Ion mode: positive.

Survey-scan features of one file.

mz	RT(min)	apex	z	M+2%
661.286	7.20	1.0e1	-	-
662.321	7.22	1.0e1	-	-
111.521	7.22	8.1e0	-	-
143.963	7.23	9.1e0	-	-
114.980	7.23	7.1e0	-	-
201.019	7.24	2.7e1	-	-
100.510	7.24	1.4e1	-	-
102.010	7.24	4.1e0	-	-
128.955	7.25	4.3e1	-	-
303.899	7.25	1.0e1	-	-
117.960	7.25	5.1e0	-	-
115.971	7.26	2.0e1	-	-
275.888	7.26	4.1e0	-	-
153.132	7.26	4.1e0	-	-
185.993	7.26	2.2e1	-	-
111.985	7.26	2.0e1	-	-
153.963	7.26	5.1e0	-	-
112.018	7.31	2.8e1	-	-
102.096	7.31	2.5e1	-	-
107.074	7.31	5.1e0	-	-
169.979	7.32	1.6e1	-	-
101.019	7.32	4.4e0	-	-
141.003	7.33	6.1e0	-	-
145.935	7.34	1.1e1	-	-
149.959	7.35	1.1e1	-	-
432.108	7.36	5.1e0	-	-
100.510	7.37	1.5e1	-	-
107.071	7.37	5.8e0	-	-
102.013	7.37	4.6e0	-	-
303.890	7.38	1.0e1	-	-
115.968	7.39	2.2e1	-	-
140.994	7.39	7.1e0	-	-
112.021	7.40	3.9e1	-	-
143.965	7.40	1.3e1	-	-
111.988	7.41	1.7e1	-	-
208.949	7.42	6.1e0	-	-
103.961	7.42	4.1e0	-	-
100.512	7.43	1.8e1	-	-
171.157	7.43	7.1e0	-	-
153.013	7.43	6.1e0	-	-
183.989	7.43	4.4e0	-	-
186.964	7.45	3.4e1	-	-
185.992	7.45	1.7e1	-	-
142.971	7.47	1.9e1	-	-
145.933	7.47	1.0e1	-	-
201.017	7.48	3.5e1	-	-
165.133	7.48	2.7e1	-	-
147.121	7.48	2.4e1	-	-
323.088	7.48	1.9e1	-	-
283.069	7.48	1.4e1	-	-
155.003	7.49	3.6e1	-	-
169.984	7.49	1.6e1	-	-
117.964	7.49	1.1e1	-	-
111.524	7.54	1.3e1	-	-
712.429	7.54	1.2e1	-	-
213.156	7.55	3.1e1	-	-
426.179	7.55	2.0e1	-	-
167.151	7.55	1.6e1	-	-
184.990	7.55	1.0e1	-	-
179.152	7.56	1.0e1	-	-
143.969	7.56	9.1e0	-	-
363.311	7.56	8.8e0	-	-
259.215	7.57	1.2e1	-	-
100.014	7.57	6.1e0	-	-
165.130	7.58	2.8e1	-	-
171.099	7.58	1.2e1	-	-
251.125	7.58	5.1e0	-	-
354.239	7.59	1.5e1	-	-
115.972	7.59	1.3e1	-	-
324.090	7.59	7.7e0	-	-
111.091	7.60	4.1e0	-	-
102.095	7.61	2.4e1	-	-
159.974	7.62	1.3e1	-	-
158.008	7.62	1.1e1	-	-
140.994	7.62	7.8e0	-	-
113.024	7.62	5.1e0	-	-
135.121	7.64	2.0e1	-	-
186.960	7.64	2.0e1	-	-
180.156	7.64	2.7e1	-	-
133.105	7.64	1.8e1	-	-
485.255	7.64	1.6e1	-	-
273.095	7.64	1.5e1	-	-
385.174	7.65	3.6e1	-	-
182.986	7.65	2.5e1	-	-
596.316	7.65	7.1e0	-	-
112.020	7.66	3.1e1	-	-
266.070	7.66	3.0e1	-	-
483.245	7.66	2.9e1	-	-
121.109	7.66	1.6e1	-	-
112.515	7.66	5.1e0	-	-
307.092	7.67	3.7e1	-	-
109.104	7.67	8.1e0	-	-
101.071	7.67	5.1e0	-	-
128.961	7.70	3.2e1	-	-
133.109	7.70	1.6e1	-	-
137.995	7.70	6.1e0	-	-
105.071	7.71	1.1e1	-	-
142.970	7.72	1.3e1	-	-
100.516	7.72	8.1e0	-	-
155.002	7.74	3.5e1	-	-
159.970	7.74	1.0e1	-	-
111.525	7.75	1.5e1	-	-
238.076	7.75	3.8e1	-	-
186.965	7.75	3.1e1	-	-
482.252	7.76	1.3e1	-	-
102.034	7.76	4.1e0	-	-
112.524	7.77	6.1e0	-	-
280.111	7.78	4.1e0	-	-
100.011	7.79	5.1e0	-	-
155.006	7.81	4.6e1	-	-
111.987	7.81	2.2e1	-	-
153.005	7.81	4.6e0	-	-
101.509	7.81	4.1e0	-	-
241.893	7.82	1.5e1	-	-
275.897	7.82	7.1e0	-	-
107.073	7.82	4.1e0	-	-
102.513	7.82	4.1e0	-	-
112.018	7.83	3.7e1	-	-
130.014	7.83	6.1e0	-	-
159.969	7.84	1.2e1	-	-
140.999	7.85	1.0e1	-	-
111.983	7.86	1.5e1	-	-
171.999	7.86	1.4e1	-	-
201.016	7.86	3.4e1	-	-
131.968	7.86	5.1e0	-	-
144.986	7.86	4.5e0	-	-
100.512	7.87	1.5e1	-	-
114.977	7.89	1.0e1	-	-
156.008	7.89	8.1e0	-	-
199.992	7.89	6.1e0	-	-
301.264	7.90	1.2e1	-	-
112.021	7.91	3.9e1	-	-
549.320	7.92	3.6e1	-	-
202.011	7.92	7.1e0	-	-
139.991	7.94	1.4e1	-	-
102.510	7.95	4.1e0	-	-
550.328	7.97	1.0e1	-	-
113.021	7.97	7.3e0	-	-
140.999	7.97	6.8e0	-	-
182.995	7.98	3.1e1	-	-
185.994	7.98	1.7e1	-	-
186.965	7.99	3.8e1	-	-
112.522	7.99	9.1e0	-	-
158.010	8.00	1.4e1	-	-
568.302	8.01	5.1e0	-	-
102.132	8.02	6.1e0	-	-
143.965	8.03	1.4e1	-	-
257.245	8.03	1.0e1	-	-
112.965	8.03	9.4e0	-	-
172.002	8.04	1.2e1	-	-
201.016	8.05	3.1e1	-	-
115.970	8.05	2.1e1	-	-
111.527	8.05	9.0e0	-	-
125.973	8.05	5.1e0	-	-
186.961	8.06	3.0e1	-	-
114.977	8.06	8.6e0	-	-
102.033	8.07	6.1e0	-	-
113.020	8.09	5.1e0	-	-
100.511	8.11	2.3e1	-	-
143.971	8.11	1.7e1	-	-
184.994	8.11	1.2e1	-	-
111.989	8.12	2.2e1	-	-
128.954	8.13	4.0e1	-	-
100.014	8.13	6.1e0	-	-
112.967	8.15	1.0e1	-	-
102.033	8.15	9.1e0	-	-
101.506	8.16	4.1e0	-	-
139.993	8.17	1.7e1	-	-
115.968	8.17	1.5e1	-	-
147.972	8.17	5.2e0	-	-
142.964	8.18	1.1e1	-	-
165.992	8.19	7.1e0	-	-
129.960	8.19	4.1e0	-	-
100.515	8.20	1.8e1	-	-
112.522	8.20	1.0e1	-	-
144.987	8.20	6.1e0	-	-
112.961	8.23	1.2e1	-	-
159.971	8.24	1.2e1	-	-
102.014	8.24	6.7e0	-	-
156.004	8.25	5.5e0	-	-
143.965	8.26	1.9e1	-	-
153.996	8.26	5.1e0	-	-
114.975	8.27	1.1e1	-	-
228.201	8.28	2.4e1	-	-
149.960	8.28	7.1e0	-	-
102.024	8.28	6.2e0	-	-
115.970	8.30	2.0e1	-	-
128.034	8.30	4.1e0	-	-
111.984	8.30	2.0e1	-	-
139.962	8.30	9.1e0	-	-
100.015	8.30	6.1e0	-	-
110.022	8.32	3.3e1	-	-
158.002	8.32	7.1e0	-	-
128.957	8.33	4.5e1	-	-
112.524	8.34	1.1e1	-	-
113.022	8.34	7.1e0	-	-
236.944	8.34	5.1e0	-	-
185.990	8.35	2.2e1	-	-
107.072	8.35	6.1e0	-	-
126.956	8.35	5.1e0	-	-
